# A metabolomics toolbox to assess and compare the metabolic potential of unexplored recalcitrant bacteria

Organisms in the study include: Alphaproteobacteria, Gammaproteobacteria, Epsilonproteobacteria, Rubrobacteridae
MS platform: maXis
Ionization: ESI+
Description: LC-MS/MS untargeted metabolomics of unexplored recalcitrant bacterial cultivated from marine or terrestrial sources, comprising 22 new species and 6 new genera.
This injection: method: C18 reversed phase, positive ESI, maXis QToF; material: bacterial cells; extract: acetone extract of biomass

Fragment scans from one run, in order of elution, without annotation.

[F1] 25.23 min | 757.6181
757.5111	1
757.6168	100
758.0095	1

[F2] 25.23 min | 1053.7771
727.4967	1
771.5223	4
772.5267	2
843.5435	1
844.5469	1
857.5594	1
1053.7789	100

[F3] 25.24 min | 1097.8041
533.2942	1
771.5231	1
815.5502	8
816.5532	4
817.5574	1
887.5728	2
888.5737	1
901.5870	1
1097.8071	100

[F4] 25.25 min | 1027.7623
309.2803	8
310.2823	1
745.5067	2
771.5237	1
772.5267	1
1024.7167	1
1025.7246	6
1027.7642	100

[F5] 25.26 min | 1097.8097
771.5244	1
815.5504	7
816.5533	3
817.5536	1
887.5724	1
888.5742	1
901.5881	1
1097.8062	100

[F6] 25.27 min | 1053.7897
771.5247	4
772.5278	2
843.5454	1
844.5476	1
857.5613	1
1053.7806	100

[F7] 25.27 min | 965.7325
683.4730	1
965.7271	100

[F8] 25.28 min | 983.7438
309.2795	8
983.7385	100

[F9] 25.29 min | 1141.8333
859.5725	10
860.5786	6
1141.8320	100

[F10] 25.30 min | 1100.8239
815.5519	3
816.5519	4
1097.8062	29
1098.8103	100
1100.8175	12

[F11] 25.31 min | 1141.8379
859.5750	8
860.5818	4
1141.8339	100

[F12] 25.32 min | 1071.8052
309.2809	7
1071.7928	100

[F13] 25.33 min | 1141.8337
859.5768	9
860.5812	3
931.5948	2
1141.8334	100

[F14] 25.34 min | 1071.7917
309.2802	4
789.5347	3
1071.7920	100

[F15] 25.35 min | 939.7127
309.2810	4
939.7130	100

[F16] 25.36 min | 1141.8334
859.5766	8
860.5795	4
861.5852	1
931.5961	1
1141.8335	100

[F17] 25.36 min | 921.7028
921.7017	100

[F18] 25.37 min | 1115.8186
309.2816	4
833.5630	4
834.5671	3
859.5736	4
860.5793	3
1115.8195	100

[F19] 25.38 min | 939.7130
309.2811	5
939.7140	100

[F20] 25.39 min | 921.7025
639.4485	1
921.7024	100

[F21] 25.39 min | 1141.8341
859.5775	9
860.5817	4
861.5837	1
931.5978	1
932.6030	1
945.6176	1
1141.8346	100

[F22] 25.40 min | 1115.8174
309.2816	3
833.5628	6
834.5657	3
859.5760	3
860.5780	2
1115.8181	100

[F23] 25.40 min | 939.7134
309.2810	4
937.6772	3
939.7132	100

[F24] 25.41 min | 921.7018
639.4459	1
711.4669	1
921.7014	100

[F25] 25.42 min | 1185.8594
859.5756	1
903.6039	8
904.6088	4
905.6097	1
975.6282	1
976.6252	1
1185.8604	100

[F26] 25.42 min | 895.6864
309.2813	5
895.6865	100

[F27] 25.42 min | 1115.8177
309.2801	2
833.5620	4
834.5681	2
859.5790	4
860.5814	2
1115.8171	100

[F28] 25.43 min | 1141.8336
815.5457	1
859.5760	10
860.5814	4
861.5781	1
931.5964	2
932.5983	1
945.6142	1
1141.8334	100

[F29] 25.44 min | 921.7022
639.4433	1
921.7012	100

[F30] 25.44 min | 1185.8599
621.3455	1
859.5779	1
903.6024	8
904.6050	4
905.6085	1
975.6238	1
989.6392	1
1185.8591	100

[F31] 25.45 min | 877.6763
877.5849	1
877.6749	100

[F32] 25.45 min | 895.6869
309.2797	4
895.6859	100

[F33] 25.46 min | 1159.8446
309.2809	4
877.5865	5
878.5886	2
903.5997	4
904.6097	2
949.6072	1
1159.8420	100

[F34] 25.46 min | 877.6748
595.4185	1
877.6741	100

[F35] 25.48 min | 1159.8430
309.2793	3
877.5880	5
878.5906	2
903.6019	5
904.6064	2
1159.8417	100

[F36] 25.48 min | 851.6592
309.2789	4
851.6589	100

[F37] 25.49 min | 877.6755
877.5825	1
877.6752	100

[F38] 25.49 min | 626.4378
626.4373	100

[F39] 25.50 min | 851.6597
309.2791	4
851.6583	100

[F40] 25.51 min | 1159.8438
309.2812	3
877.5894	5
878.5915	3
903.6046	4
904.6044	2
1159.8431	100

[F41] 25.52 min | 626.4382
626.4376	100

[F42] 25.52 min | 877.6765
877.5853	1
877.6757	100

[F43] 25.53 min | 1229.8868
947.6291	8
948.6345	5
949.6373	1
1229.8856	100

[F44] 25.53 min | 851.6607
309.2793	3
851.6584	100

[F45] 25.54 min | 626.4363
309.2810	1
626.4380	100

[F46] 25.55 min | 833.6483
833.5615	3
833.6495	100

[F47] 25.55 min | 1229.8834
947.6323	7
948.6312	3
949.6332	1
1229.8861	100

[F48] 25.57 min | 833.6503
833.5613	2
833.6495	100

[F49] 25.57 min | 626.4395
309.2809	1
626.4385	100

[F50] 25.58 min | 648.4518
309.2807	1
648.4519	100

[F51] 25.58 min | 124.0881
62.9290	7
64.9275	10
83.0607	5
122.0965	8
124.0876	100

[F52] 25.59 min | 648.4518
309.2796	1
648.4517	100

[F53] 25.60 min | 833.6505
833.5622	1
833.6505	100

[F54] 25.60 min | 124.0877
62.9293	12
64.9275	11
83.0608	8
122.0973	8
124.0878	100

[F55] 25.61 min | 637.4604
67.0547	2
69.0703	3
81.0707	3
83.0858	4
93.0704	2
95.0858	3
97.1012	3
121.1018	2
135.1176	2
265.2547	2
309.2804	100
310.2834	23
311.2854	2
635.4434	36
635.9455	30

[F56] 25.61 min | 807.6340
309.2804	2
807.6337	100

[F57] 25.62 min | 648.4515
309.2803	1
648.4517	100

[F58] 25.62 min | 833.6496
833.5616	2
833.6496	100

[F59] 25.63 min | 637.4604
69.0700	5
81.0702	4
83.0859	4
93.0701	2
95.0861	3
97.1019	3
109.1025	2
265.2542	3
309.2809	100
310.2842	20
311.2875	4
635.4446	53
635.9464	48

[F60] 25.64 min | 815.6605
815.6608	100
